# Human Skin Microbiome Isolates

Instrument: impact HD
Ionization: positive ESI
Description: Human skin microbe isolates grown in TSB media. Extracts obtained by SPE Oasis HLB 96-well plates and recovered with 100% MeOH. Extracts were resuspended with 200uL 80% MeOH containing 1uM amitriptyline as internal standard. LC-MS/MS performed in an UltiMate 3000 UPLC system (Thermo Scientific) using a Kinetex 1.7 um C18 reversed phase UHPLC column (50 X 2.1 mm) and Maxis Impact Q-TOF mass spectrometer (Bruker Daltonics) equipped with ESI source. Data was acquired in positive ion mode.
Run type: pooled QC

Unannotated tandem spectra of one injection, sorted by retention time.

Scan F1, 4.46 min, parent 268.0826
tall (over 50%):
268.082 184.091 212.089
short (up to 15%):
185.095 213.091 156.057 196.092 240.086 168.058 186.097

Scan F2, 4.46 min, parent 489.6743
tall (over 50%):
342.107
medium (15 to 50%):
333.102 328.091
short (up to 15%):
489.673 343.110 268.083 314.075 319.086 334.104 329.093

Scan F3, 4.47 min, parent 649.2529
tall (over 50%):
336.111
medium (15 to 50%):
337.114
short (up to 15%):
342.107 333.102 489.673 338.116 490.175 328.091 308.078 343.110

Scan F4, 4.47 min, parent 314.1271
tall (over 50%):
268.083
medium (15 to 50%):
269.086 212.089
short (up to 15%):
184.091 286.094 213.092 270.089 185.095 240.086 268.299

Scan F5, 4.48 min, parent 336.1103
tall (over 50%):
336.110
short (up to 15%):
268.083 308.077 269.086 334.086 212.088 316.074 184.091 276.076 294.088

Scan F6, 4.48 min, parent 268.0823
tall (over 50%):
268.082 184.091 212.088
short (up to 15%):
185.094 213.092 196.092 156.057 240.086 168.058

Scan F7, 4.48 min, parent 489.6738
tall (over 50%):
342.107
medium (15 to 50%):
328.091 333.102
short (up to 15%):
314.075 343.110 268.083 489.674 319.086 334.104 329.093

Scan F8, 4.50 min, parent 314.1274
tall (over 50%):
268.083
short (up to 15%):
212.089 269.086 184.092 286.094 213.092 270.089 185.095

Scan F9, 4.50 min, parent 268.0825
tall (over 50%):
268.082 184.091 212.089
short (up to 15%):
185.096 213.092 196.092 156.057 130.976 240.085 148.987

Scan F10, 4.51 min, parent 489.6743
tall (over 50%):
342.108
medium (15 to 50%):
328.091 333.102 314.075
short (up to 15%):
268.083 343.110 416.093 319.085 329.094 489.675

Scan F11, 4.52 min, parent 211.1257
tall (over 50%):
138.102 154.049 98.029 70.030 211.126
medium (15 to 50%):
86.064 114.063 183.128 92.989 155.056

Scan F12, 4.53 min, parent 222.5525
tall (over 50%):
184.091 212.088
medium (15 to 50%):
130.975 148.989
short (up to 15%):
213.093 185.095 168.056 156.057 167.001 112.964
